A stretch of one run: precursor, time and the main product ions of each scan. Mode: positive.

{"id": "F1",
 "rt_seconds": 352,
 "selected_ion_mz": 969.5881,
 "ions": [[154.0959,15],[277.2181,11],[280.9220,11],[305.1998,10],[307.1849,8],[308.1519,8],[325.2688,12],[412.8766,8],[413.2569,8],[449.4303,13],[456.0111,11],[474.8515,10],[537.1146,12],[537.3037,15],[560.8495,9],[563.1622,9],[584.7799,10],[628.6642,10],[663.4509,8],[685.4359,100],[685.5841,12],[686.1992,8],[686.2670,8],[686.4332,58],[686.6059,8],[687.4385,33],[688.4437,14],[699.6268,9],[703.4698,10],[715.8553,10],[726.4808,8],[727.4575,10],[735.7047,10],[778.5928,10],[853.9162,8],[923.0107,9]]}

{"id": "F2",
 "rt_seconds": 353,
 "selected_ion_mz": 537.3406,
 "ions": [[111.0429,9],[134.9922,11],[143.0047,9],[160.0397,9],[183.0983,9],[184.0773,10],[188.0647,10],[190.1208,12],[215.0842,12],[229.1152,12],[243.1176,12],[249.0182,12],[250.1407,8],[278.9673,8],[294.1064,12],[302.9785,11],[303.1414,14],[314.2506,9],[318.1684,10],[319.9424,11],[321.9320,16],[334.0062,11],[335.1421,9],[337.3098,9],[341.2471,11],[361.0833,10],[369.1418,11],[371.1675,12],[408.1506,12],[421.3314,10],[435.7805,9],[436.3665,10],[446.8434,10],[462.8668,9],[489.8265,10],[537.3378,100]]}

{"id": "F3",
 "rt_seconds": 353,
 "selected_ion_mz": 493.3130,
 "ions": [[98.0356,7],[111.0402,10],[140.0027,7],[142.0661,9],[153.9230,9],[155.0712,8],[173.0493,9],[199.0994,7],[200.8952,14],[207.2123,7],[210.1709,7],[213.8920,10],[236.9953,7],[241.0707,7],[279.0670,8],[296.2470,10],[301.1556,9],[302.9924,8],[321.0505,8],[357.8532,9],[364.2406,9],[372.2688,7],[379.8412,11],[381.1943,7],[382.9001,8],[383.1533,9],[385.1701,7],[387.2010,7],[391.0988,7],[407.1660,8],[411.4059,10],[422.2275,7],[444.3436,7],[449.0971,8],[491.2460,9],[493.3113,100]]}

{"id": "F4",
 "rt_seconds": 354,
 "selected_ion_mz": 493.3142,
 "ions": [[97.1037,19],[99.0848,17],[147.1181,18],[155.0659,18],[190.0138,16],[195.0954,19],[204.0671,14],[220.9380,14],[225.0334,15],[226.9333,13],[236.7485,28],[243.0959,19],[243.9749,19],[244.9053,19],[265.8807,21],[290.1129,13],[291.0222,13],[312.9007,19],[336.8421,13],[337.1381,16],[341.2214,14],[361.0682,17],[365.1557,29],[366.1424,16],[388.1445,19],[404.1516,14],[419.1649,14],[427.8027,13],[428.1445,16],[434.1492,14],[454.1812,13],[454.7880,15],[475.4503,13],[476.1840,13],[487.0334,19],[493.3129,100]]}

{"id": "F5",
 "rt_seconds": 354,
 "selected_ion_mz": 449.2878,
 "ions": [[123.0741,19],[177.9109,21],[200.9996,21],[202.1157,22],[205.0549,13],[210.1074,12],[214.0143,16],[221.1007,30],[226.9603,21],[234.0186,17],[236.1700,20],[245.1203,15],[269.0739,20],[277.0028,14],[278.1003,14],[291.0256,18],[293.2129,20],[307.9983,19],[311.0551,21],[337.1710,16],[344.1394,18],[350.1691,27],[350.2808,17],[352.1309,16],[353.9371,21],[355.1363,16],[357.0179,26],[377.1308,14],[383.1464,18],[393.4166,18],[404.2156,20],[405.1595,34],[419.1689,17],[419.2056,20],[447.2884,20],[449.2874,100]]}

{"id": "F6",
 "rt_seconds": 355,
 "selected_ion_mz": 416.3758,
 "ions": [[73.9264,16],[159.0066,14],[171.1121,13],[192.9966,17],[193.1570,17],[199.0882,15],[202.1638,14],[210.9940,12],[211.9549,18],[216.1041,11],[217.8221,17],[230.1890,19],[230.9264,11],[237.1284,18],[242.7237,17],[256.8905,18],[279.1169,18],[279.8556,13],[288.1467,12],[295.1176,17],[296.9566,15],[297.2761,100],[297.3168,17],[298.2795,32],[299.3003,15],[314.7200,11],[315.1827,15],[332.0812,17],[339.1693,13],[341.3023,15],[345.2480,13],[359.1911,12],[365.1414,16],[401.2400,12],[401.7624,14],[414.3096,12]]}

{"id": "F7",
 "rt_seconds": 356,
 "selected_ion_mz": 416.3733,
 "ions": [[72.0459,16],[72.9916,16],[101.0579,10],[102.0145,8],[106.9146,10],[108.0909,13],[108.9950,17],[133.0981,12],[135.1125,13],[145.0134,13],[147.1170,12],[175.1397,14],[184.1124,11],[187.1522,14],[206.7657,6],[224.7589,14],[228.0981,11],[257.0405,13],[263.2714,12],[276.1787,13],[277.0956,11],[284.3216,14],[297.2768,100],[298.2782,35],[299.1179,10],[299.1592,11],[299.2785,14],[303.0306,11],[347.9789,5],[354.0570,13],[357.1421,28],[371.2443,7],[372.1575,10],[398.2686,9],[409.2008,9],[416.3789,11]]}

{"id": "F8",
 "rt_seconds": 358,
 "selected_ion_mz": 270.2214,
 "ions": [[98.0790,14],[126.1244,14],[127.9639,14],[129.0514,14],[129.0718,15],[130.0618,19],[135.0964,15],[147.1206,17],[156.0834,17],[157.9218,11],[158.0954,11],[161.1597,11],[170.0954,16],[171.1032,90],[171.1330,4],[171.1721,5],[172.0742,14],[172.1056,19],[184.1155,35],[185.1334,23],[185.8911,3],[196.1175,15],[198.9255,13],[205.0750,9],[226.1666,10],[249.0090,14],[253.0960,18],[261.0705,13],[265.9263,10],[270.2194,100]]}

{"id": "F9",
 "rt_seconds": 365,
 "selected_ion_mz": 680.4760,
 "ions": [[171.0888,38],[183.0338,34],[186.0892,28],[193.8604,42],[254.9739,40],[256.0492,34],[259.1189,32],[286.2042,50],[287.1443,38],[327.0771,35],[341.0085,33],[363.1705,48],[371.1601,37],[374.8618,28],[377.1079,44],[383.1418,35],[389.2120,47],[421.0172,28],[439.2032,88],[440.1867,29],[441.1931,32],[467.1891,31],[477.6708,46],[479.0551,42],[482.8700,30],[495.2567,43],[496.2696,54],[509.8047,39],[548.1959,51],[551.3318,100],[552.3387,50],[655.4323,35],[662.5187,29],[663.4534,31],[668.4695,40],[677.0389,39]]}

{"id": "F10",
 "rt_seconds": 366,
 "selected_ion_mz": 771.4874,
 "ions": [[47.9171,9],[131.8749,9],[150.0952,10],[232.0925,10],[243.1179,13],[247.8578,11],[262.1136,12],[264.9957,9],[285.9518,10],[289.0294,11],[302.1515,9],[308.0964,13],[315.1830,8],[330.2054,13],[332.1686,10],[334.9093,12],[398.8042,9],[419.2590,10],[435.2202,10],[443.0948,10],[449.0765,15],[461.8958,9],[462.9401,9],[555.0911,10],[558.4489,10],[600.7225,14],[685.3837,9],[686.3826,9],[686.4451,8],[700.4018,10],[723.0846,9],[728.9193,10],[760.2650,9],[769.4241,11],[769.9708,9],[771.4791,100]]}

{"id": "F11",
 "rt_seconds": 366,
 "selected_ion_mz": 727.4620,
 "ions": [[142.0592,8],[158.0595,9],[159.0745,8],[189.0331,7],[199.0948,8],[200.1035,8],[219.9719,10],[241.7358,9],[282.9375,10],[331.1718,8],[347.1592,8],[375.2011,12],[383.8748,7],[401.2005,7],[437.1947,10],[441.3996,8],[463.2313,7],[478.9899,8],[502.0066,8],[506.1534,9],[524.7925,8],[528.2131,9],[564.3152,11],[614.5724,7],[641.3427,16],[642.3619,8],[685.4305,82],[686.4409,50],[687.4285,13],[688.4177,13],[689.4572,8],[710.3076,7],[710.6577,8],[723.4593,8],[724.4821,8],[727.4537,100]]}

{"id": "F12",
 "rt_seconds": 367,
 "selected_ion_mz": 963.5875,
 "ions": [[181.8617,2],[190.1456,3],[245.0892,2],[300.2411,2],[301.1389,16],[302.1397,10],[311.2027,2],[319.8927,2],[371.1370,2],[394.9301,2],[403.9517,2],[479.1900,2],[479.9396,2],[568.4642,3],[579.7615,2],[591.8186,2],[611.7333,2],[653.9349,2],[654.6476,2],[656.0182,2],[658.8811,2],[674.7516,2],[676.5209,2],[679.8848,3],[684.5687,2],[685.3450,3],[685.4344,100],[685.6731,2],[686.4394,38],[686.5854,2],[686.8462,3],[687.4372,13],[687.5599,3],[705.4301,3],[728.4191,2],[745.3891,2]]}

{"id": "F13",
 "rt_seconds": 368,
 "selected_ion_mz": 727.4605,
 "ions": [[154.1059,6],[171.0705,5],[187.0978,6],[200.1146,5],[227.1313,5],[246.1091,6],[301.1462,5],[311.2905,7],[314.3777,7],[371.8121,5],[376.2000,6],[383.1690,5],[389.1765,5],[398.3033,6],[423.9502,6],[451.5469,5],[463.2589,5],[510.2854,5],[530.4106,6],[555.0953,6],[579.0428,6],[636.7246,6],[641.3130,5],[641.3510,5],[644.5580,5],[652.2360,6],[661.7656,5],[673.2686,6],[684.2094,5],[685.3454,9],[685.4306,56],[686.4322,30],[687.4141,10],[687.4449,9],[703.4615,5],[727.4604,100]]}

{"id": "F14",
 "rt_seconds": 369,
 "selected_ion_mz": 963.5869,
 "ions": [[232.1013,6],[297.2072,9],[298.8114,7],[299.1960,5],[301.1419,30],[302.1400,5],[302.2029,6],[303.1552,8],[372.1688,6],[385.9672,7],[409.0919,5],[431.3832,5],[451.1703,7],[451.8088,5],[470.6624,7],[476.8311,6],[509.1796,7],[538.6885,7],[570.8246,6],[582.7024,7],[607.4036,5],[614.3149,6],[621.3994,5],[640.7684,6],[684.9900,7],[685.4297,100],[685.5156,9],[686.4347,47],[687.4427,19],[687.5246,6],[688.4166,5],[704.4730,5],[718.4935,6],[726.4538,10],[750.4016,5],[902.5900,6]]}

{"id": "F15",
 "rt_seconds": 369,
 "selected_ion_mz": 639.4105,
 "ions": [[47.0394,5],[64.8861,5],[103.9027,5],[111.0449,4],[126.0662,5],[139.0740,4],[156.0762,5],[199.0873,4],[214.1278,4],[216.0982,4],[228.1401,4],[240.1290,4],[243.1113,4],[274.8537,5],[283.2552,4],[288.9174,4],[326.2566,4],[331.1967,5],[347.1661,5],[360.2101,4],[363.1170,4],[375.2011,5],[391.1880,7],[411.0547,4],[420.8248,4],[425.9603,4],[486.4273,4],[553.2852,10],[553.3059,11],[554.3089,10],[565.0049,4],[566.7804,4],[568.3261,4],[605.3256,5],[627.0782,5],[639.4054,100]]}

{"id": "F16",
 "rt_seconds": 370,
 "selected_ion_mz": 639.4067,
 "ions": [[72.9678,4],[111.0492,4],[142.0686,5],[155.0635,7],[171.0681,4],[177.9110,5],[184.1044,6],[199.0995,6],[201.0646,4],[215.0863,5],[215.1164,4],[218.0719,6],[230.1136,5],[255.2536,5],[271.1508,4],[274.1318,4],[281.0389,4],[287.1527,13],[288.1564,4],[289.1410,4],[332.2264,4],[371.1332,5],[374.9889,5],[413.2248,4],[413.3583,4],[452.2070,4],[459.2643,4],[494.6620,5],[511.8288,4],[528.4324,4],[537.5302,4],[553.2990,5],[553.3665,4],[601.3077,6],[636.5439,4],[639.4105,100]]}

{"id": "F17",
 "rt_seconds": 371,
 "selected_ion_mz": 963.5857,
 "ions": [[220.9381,14],[226.9604,24],[248.0958,17],[297.2415,17],[299.2074,13],[301.1386,43],[301.2189,18],[305.2034,22],[330.9941,20],[388.2778,16],[443.1448,13],[467.0685,15],[477.7316,18],[500.7986,16],[512.0449,14],[545.9473,20],[565.1521,17],[605.5563,17],[608.3856,14],[609.6184,16],[624.7882,14],[627.0239,13],[636.5740,14],[661.9552,14],[683.4496,16],[684.7875,14],[685.4292,100],[686.4372,37],[686.7003,14],[687.4432,20],[688.4266,22],[688.8821,15],[726.4384,13],[742.1975,14],[778.7488,16],[830.0025,22]]}

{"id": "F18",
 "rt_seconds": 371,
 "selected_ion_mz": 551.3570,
 "ions": [[99.9048,6],[113.0232,5],[119.9544,5],[168.9478,6],[169.0891,8],[171.0632,6],[180.0813,6],[188.0684,6],[199.0997,7],[200.0894,6],[215.0911,5],[216.0991,7],[226.0918,6],[231.0385,6],[287.1478,5],[288.1538,5],[304.9637,5],[310.0874,5],[311.0726,5],[331.1827,6],[348.1575,6],[355.0804,5],[357.8838,6],[371.1487,5],[371.7126,6],[371.8930,6],[396.0585,5],[412.2950,5],[419.8216,6],[465.2488,16],[466.2519,5],[479.2469,5],[483.7103,6],[515.4150,5],[549.2498,6],[551.3547,100]]}

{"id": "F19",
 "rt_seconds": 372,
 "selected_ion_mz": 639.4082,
 "ions": [[155.0686,8],[156.0715,8],[185.0888,6],[186.9754,6],[200.0922,7],[214.1077,10],[215.1633,10],[228.1194,7],[250.1788,7],[270.1494,10],[280.2189,8],[287.1546,8],[301.1387,9],[321.9288,9],[333.0942,9],[366.7828,7],[367.1374,12],[375.1896,8],[385.1784,7],[388.2743,7],[394.3137,7],[403.2842,8],[413.2614,6],[413.8605,8],[436.8036,7],[490.3029,8],[507.2062,9],[531.2135,10],[533.8912,7],[541.2469,10],[566.7765,8],[568.2985,9],[607.3506,6],[615.3226,10],[635.8867,8],[639.4048,100]]}

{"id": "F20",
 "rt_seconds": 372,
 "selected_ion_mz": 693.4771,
 "ions": [[199.0997,8],[220.9382,7],[257.9318,10],[276.9170,9],[291.9093,7],[313.9405,6],[330.1693,6],[360.2107,6],[384.1322,11],[395.3221,5],[410.1801,8],[416.1594,10],[419.1908,5],[424.1349,7],[439.1862,8],[463.3213,10],[495.2690,8],[496.8338,5],[512.2299,8],[513.6633,10],[515.1395,5],[530.9842,9],[551.3414,5],[562.8269,10],[566.8950,7],[572.2767,6],[580.2413,6],[608.4155,7],[622.4476,7],[655.3613,9],[666.2691,7],[667.6550,7],[668.3823,8],[671.2153,7],[689.2482,5],[693.4726,100]]}

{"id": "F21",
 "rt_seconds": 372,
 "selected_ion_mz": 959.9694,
 "ions": [[226.9485,16],[239.0911,27],[293.1996,14],[296.1754,13],[297.1593,13],[297.2374,18],[298.1448,19],[298.1723,18],[299.1353,26],[301.1334,32],[301.1801,18],[302.1549,17],[353.1142,20],[437.8442,14],[440.2003,13],[484.9104,13],[556.8604,15],[589.1059,18],[592.8072,16],[607.3849,15],[608.1700,18],[647.2242,13],[680.0461,15],[681.8224,20],[685.4296,100],[685.6267,23],[686.4338,67],[687.4587,13],[687.6148,14],[695.7322,13],[697.1188,16],[703.4496,18],[712.2982,13],[743.7767,16],[765.7132,17],[768.2101,24]]}

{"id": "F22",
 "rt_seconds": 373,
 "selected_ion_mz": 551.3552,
 "ions": [[100.1157,5],[111.0497,5],[116.0198,5],[117.9659,6],[132.8273,7],[132.9856,5],[154.9941,5],[155.0734,7],[164.0911,6],[170.0334,5],[171.0660,6],[175.0686,6],[186.0867,6],[187.0875,5],[199.0972,6],[208.2250,5],[214.1163,5],[234.9665,5],[243.1214,5],[259.1477,6],[269.1458,5],[286.2882,5],[292.9642,5],[293.1823,5],[300.0549,5],[301.3595,6],[303.1311,5],[305.1478,5],[307.2094,6],[319.9319,6],[321.9214,5],[454.9282,6],[465.2378,6],[479.2814,7],[546.0960,5],[551.3543,100]]}

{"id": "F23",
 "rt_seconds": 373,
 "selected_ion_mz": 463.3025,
 "ions": [[73.0359,11],[98.0285,13],[118.0762,14],[143.0214,9],[143.0857,8],[155.0883,5],[157.9443,11],[179.0091,11],[191.8647,11],[212.9646,7],[236.1028,10],[285.2015,5],[307.1641,9],[308.1416,10],[313.2283,9],[316.2296,14],[316.3853,16],[330.4041,7],[331.2114,8],[335.1458,6],[337.1455,9],[337.1816,7],[351.0562,11],[365.1491,10],[377.1928,11],[378.2062,8],[380.1207,7],[380.8350,5],[382.2190,8],[385.2835,10],[394.2185,9],[395.1398,13],[399.2611,8],[401.1643,11],[413.0063,9],[463.3041,100]]}

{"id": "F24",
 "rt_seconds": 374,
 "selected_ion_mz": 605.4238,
 "ions": [[195.0898,6],[272.1154,5],[278.0804,6],[278.9041,5],[301.8433,6],[308.8476,5],[308.9631,7],[315.1758,13],[315.2014,12],[315.2428,9],[316.2012,8],[317.1043,5],[329.2438,4],[330.1002,7],[330.2521,5],[333.2029,7],[335.1421,5],[345.7696,5],[357.2398,5],[361.8440,5],[371.1445,5],[392.6669,6],[401.9380,5],[432.9805,6],[453.1299,6],[458.1388,5],[474.2142,6],[487.4816,7],[495.2552,6],[519.2805,5],[545.2497,6],[551.7896,5],[562.6941,8],[591.2520,5],[594.8193,5],[605.4214,100]]}

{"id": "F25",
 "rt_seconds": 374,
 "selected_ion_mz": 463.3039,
 "ions": [[111.0471,16],[127.0375,11],[144.0539,11],[146.9829,8],[156.0713,8],[217.0971,7],[221.2487,12],[224.9289,9],[229.1514,12],[277.9875,8],[298.2029,10],[300.9070,10],[301.1452,11],[315.2428,12],[319.7929,11],[320.3128,9],[328.3343,15],[331.1787,10],[331.7549,8],[337.1381,11],[337.1658,11],[351.1568,10],[358.1169,12],[364.2672,10],[366.2185,9],[377.1974,10],[378.7908,8],[381.0836,10],[387.2862,12],[406.2188,8],[414.9864,11],[425.8619,11],[435.0662,14],[438.1953,13],[457.6533,8],[463.3029,100]]}

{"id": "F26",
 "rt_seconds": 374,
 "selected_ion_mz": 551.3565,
 "ions": [[95.0146,22],[115.9635,59],[119.9543,26],[129.0785,28],[155.0684,25],[168.9373,36],[186.0825,32],[210.9304,31],[238.1347,28],[245.9530,26],[247.1374,35],[247.9249,24],[254.1005,21],[270.9118,21],[287.1442,21],[305.2172,22],[306.1289,22],[306.8397,29],[307.9074,23],[352.6764,21],[361.1741,22],[368.9698,30],[377.1579,33],[415.2176,20],[419.1893,42],[447.4200,20],[465.2348,26],[468.0668,25],[473.3608,32],[474.9557,22],[479.2595,23],[541.9739,32],[543.9352,26],[545.9424,40],[548.8714,36],[551.3552,100]]}

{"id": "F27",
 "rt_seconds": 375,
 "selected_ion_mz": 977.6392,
 "ions": [[233.0362,12],[285.9380,11],[294.7929,12],[312.2709,13],[315.1898,11],[315.2357,8],[317.1886,11],[319.2024,12],[323.2618,13],[370.9605,11],[371.1562,10],[372.2650,14],[393.0969,9],[446.2126,13],[471.8983,9],[528.5099,14],[561.8446,10],[598.0858,10],[621.1169,11],[621.1863,9],[625.4348,14],[627.5171,12],[630.8970,9],[659.2590,13],[674.1880,12],[675.4598,10],[685.4338,100],[686.4233,72],[686.5539,12],[687.4386,17],[689.9060,9],[703.4310,10],[766.5718,8],[823.1470,13],[830.4838,9],[862.8556,9]]}

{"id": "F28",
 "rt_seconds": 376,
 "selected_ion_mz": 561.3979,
 "ions": [[102.8505,6],[129.9823,7],[153.0551,8],[161.0990,4],[186.9018,9],[230.9718,7],[235.1039,6],[247.9171,5],[280.9321,8],[301.1384,6],[301.2006,7],[315.1970,5],[321.2932,4],[340.8650,6],[341.2252,6],[368.0491,6],[375.8565,7],[375.8835,4],[391.2209,7],[393.2115,4],[394.2146,7],[395.4762,7],[404.3518,8],[436.0798,5],[437.1528,4],[449.2280,4],[457.8450,5],[463.0425,7],[469.7650,9],[474.3401,4],[487.3103,8],[499.3119,6],[540.5059,4],[551.1027,7],[559.3896,6],[561.3948,100]]}

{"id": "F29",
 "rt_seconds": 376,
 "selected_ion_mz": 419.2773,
 "ions": [[64.8958,27],[92.1287,22],[97.9923,14],[129.1011,19],[129.1441,5],[142.0591,13],[147.1205,15],[167.0851,21],[172.1133,21],[176.9195,18],[177.9083,14],[206.8830,16],[209.9806,6],[210.0556,15],[216.9037,21],[222.9840,9],[235.0611,24],[244.1709,21],[269.9693,11],[278.0706,14],[279.2700,21],[280.9755,19],[283.2286,15],[288.7349,17],[306.0941,20],[322.1464,11],[353.1775,22],[363.0111,17],[374.3147,11],[391.1383,11],[397.9379,10],[400.2599,21],[401.1843,13],[419.2747,100]]}

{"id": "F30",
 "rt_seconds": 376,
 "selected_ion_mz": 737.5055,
 "ions": [[133.0628,33],[219.8360,37],[220.1371,23],[277.0559,36],[293.1482,31],[321.1362,37],[327.8189,9],[352.4298,52],[371.1599,23],[372.1691,29],[375.2355,35],[387.2628,20],[395.4128,9],[439.2025,20],[441.2153,16],[443.8321,22],[444.8558,30],[488.4094,23],[517.1558,24],[549.1840,25],[567.1125,16],[593.8345,27],[594.1207,22],[594.2371,24],[607.3649,20],[626.4857,16],[639.0671,36],[649.4434,23],[692.8264,19],[699.5430,20],[702.1142,11],[712.7438,16],[723.1108,30],[734.5826,25],[735.3919,22],[737.5026,100]]}

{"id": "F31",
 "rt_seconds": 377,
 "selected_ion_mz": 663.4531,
 "ions": [[84.9353,3],[147.1182,5],[175.0081,5],[199.9204,3],[251.0461,12],[251.2975,3],[289.0902,4],[307.1102,14],[327.0777,22],[328.0861,7],[346.2770,3],[379.8105,3],[383.0873,3],[383.1403,52],[384.1455,20],[437.6941,3],[437.9856,4],[438.7440,3],[439.1234,5],[439.2016,92],[440.2073,40],[441.2108,6],[454.6567,4],[460.2758,3],[481.9432,3],[495.2655,100],[496.2719,27],[497.2584,4],[498.2709,4],[551.3250,28],[552.3303,12],[553.3255,8],[607.3862,15],[607.4827,4],[608.3906,5],[663.4603,6]]}

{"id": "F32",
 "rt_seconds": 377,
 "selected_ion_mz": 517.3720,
 "ions": [[187.1414,13],[192.2316,14],[200.9038,7],[207.0893,12],[217.1002,13],[227.0204,16],[228.1073,9],[242.0421,14],[247.9360,13],[250.9127,13],[268.9370,15],[270.0707,14],[298.1756,14],[314.1202,12],[324.1931,12],[325.9442,7],[335.2516,10],[345.2445,15],[345.7476,11],[349.1124,14],[349.4025,9],[351.1905,10],[359.2630,9],[371.1639,14],[376.1885,10],[384.8306,9],[390.2532,17],[442.3115,10],[452.1817,11],[457.0959,22],[458.9403,7],[509.4496,12],[515.3470,14],[515.4283,10],[517.3690,100]]}

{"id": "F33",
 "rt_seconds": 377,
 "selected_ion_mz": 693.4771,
 "ions": [[65.0065,11],[190.9176,8],[226.9484,8],[283.0244,7],[286.1166,8],[288.9346,7],[331.2260,8],[332.2192,8],[351.1271,10],[359.2177,7],[364.9895,7],[383.7538,10],[389.1570,9],[392.1546,8],[396.9024,7],[415.8264,8],[455.3360,8],[456.9002,7],[473.2615,7],[475.9975,9],[487.0689,7],[514.8411,9],[516.7848,8],[527.2527,8],[533.8496,9],[535.0873,7],[563.1383,8],[567.2312,8],[621.2015,10],[626.3763,9],[626.7549,10],[640.2150,7],[645.4377,8],[689.4412,7],[691.6117,7],[693.4750,100]]}

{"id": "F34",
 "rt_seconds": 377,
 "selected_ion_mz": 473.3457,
 "ions": [[139.0718,8],[144.9655,9],[161.9946,7],[174.0878,2],[177.1447,6],[178.8707,8],[184.9398,8],[193.9962,8],[206.1566,7],[226.9064,6],[233.9335,10],[258.9331,9],[266.8196,8],[303.1381,8],[304.1543,7],[315.1617,11],[328.3231,7],[339.2245,7],[353.8774,8],[365.1721,8],[413.3138,11],[457.6748,5],[466.5268,6],[470.4340,9],[471.0299,9],[471.3496,6],[473.3453,100]]}

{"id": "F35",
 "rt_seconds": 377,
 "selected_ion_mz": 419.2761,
 "ions": [[142.0615,30],[146.0964,21],[147.1182,33],[171.0705,24],[171.1122,7],[177.8659,40],[180.0171,15],[180.9824,27],[181.0092,8],[204.7616,17],[228.1433,19],[280.1688,14],[285.0537,17],[322.7183,21],[323.8312,15],[342.0162,30],[350.2736,35],[352.6653,34],[373.2681,28],[394.2937,32],[397.0492,26],[401.2881,21],[403.2041,26],[419.2797,100]]}

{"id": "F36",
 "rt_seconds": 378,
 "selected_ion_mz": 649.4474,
 "ions": [[102.0909,5],[203.1471,9],[209.7903,4],[220.9233,8],[233.1944,7],[299.0526,4],[303.1243,6],[309.9015,5],[350.8848,7],[359.3195,4],[365.1417,7],[371.1754,4],[372.1615,6],[373.2104,6],[386.3392,8],[386.7931,6],[406.3394,6],[430.8712,7],[455.8245,5],[497.1974,4],[520.0930,5],[552.1733,4],[555.2878,5],[569.8318,5],[581.0611,6],[581.3489,8],[585.6374,4],[639.7064,5],[639.8474,4],[644.8210,4],[644.8969,5],[647.0214,5],[647.4337,6],[647.5530,8],[647.7911,4],[649.4512,100]]}

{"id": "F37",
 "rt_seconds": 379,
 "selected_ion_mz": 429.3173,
 "ions": [[85.0766,14],[107.9710,16],[112.9322,15],[115.9663,12],[117.9206,18],[121.1015,14],[139.0741,15],[157.0077,14],[168.0797,13],[174.0878,14],[186.9209,18],[189.1479,20],[191.9585,14],[193.0548,17],[217.8751,14],[233.1366,16],[234.0340,15],[252.0869,12],[253.0864,17],[282.1913,22],[292.1065,15],[306.7283,14],[306.8712,13],[306.9549,18],[310.1819,21],[311.2926,100],[312.2992,12],[321.2041,12],[334.1374,17],[338.1111,15],[357.2174,13],[367.1105,17],[372.1922,17],[389.2552,16],[427.3462,16],[429.3175,64]]}

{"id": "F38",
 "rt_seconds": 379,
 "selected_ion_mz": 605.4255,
 "ions": [[75.9040,7],[92.9789,6],[95.0981,8],[139.0624,7],[148.0757,9],[170.0620,7],[226.2144,7],[235.1009,8],[267.1610,8],[269.0643,4],[272.0302,5],[295.9664,7],[319.9462,7],[334.7562,6],[335.2151,6],[349.9980,8],[350.2736,8],[372.1654,9],[388.3486,5],[398.8358,6],[404.0118,9],[406.4156,5],[408.6898,7],[416.2689,9],[438.1439,6],[457.8792,6],[461.5449,7],[470.9392,7],[479.1945,8],[516.2194,7],[551.3271,5],[561.3922,5],[589.3713,8],[603.3691,7],[603.7456,7],[605.4238,100]]}

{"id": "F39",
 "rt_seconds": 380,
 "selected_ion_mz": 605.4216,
 "ions": [[133.0820,7],[211.0721,4],[217.0649,7],[220.1518,4],[240.9224,5],[282.2781,6],[293.1346,5],[295.2032,8],[297.3718,5],[301.1281,6],[315.3383,5],[320.9080,5],[321.8892,7],[331.2331,8],[339.1549,5],[344.0472,7],[353.0578,6],[357.2249,8],[381.3643,4],[414.7392,6],[432.0121,3],[452.2027,5],[461.1599,6],[482.4719,4],[495.2376,6],[499.2852,4],[514.7280,5],[522.6059,5],[535.9715,5],[546.7473,3],[576.6124,7],[585.2038,3],[586.3647,6],[593.7665,7],[603.3591,7],[605.4198,100]]}

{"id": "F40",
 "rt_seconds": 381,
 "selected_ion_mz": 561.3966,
 "ions": [[128.8886,7],[157.0874,6],[160.0750,8],[175.0396,7],[177.1234,8],[182.9987,6],[211.1646,7],[212.9210,8],[220.9380,9],[250.1597,6],[250.8842,10],[252.7445,5],[258.8497,9],[259.8658,7],[263.9759,8],[267.2260,3],[297.2482,6],[308.8267,6],[311.3009,8],[313.2177,8],[327.0733,5],[330.1906,4],[359.2439,4],[423.1759,6],[468.2520,3],[472.2789,7],[474.1362,8],[496.2656,5],[499.9258,5],[508.7713,7],[517.2869,4],[525.1432,6],[540.8158,5],[549.0533,8],[554.2468,3],[561.3939,100]]}

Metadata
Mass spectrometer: maXis
Study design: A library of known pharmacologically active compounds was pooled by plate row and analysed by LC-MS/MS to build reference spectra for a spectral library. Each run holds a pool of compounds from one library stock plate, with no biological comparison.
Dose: 10 µM
Run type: standard
Extract: methanol
Data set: NIH Pharmacologically Active Library
Repository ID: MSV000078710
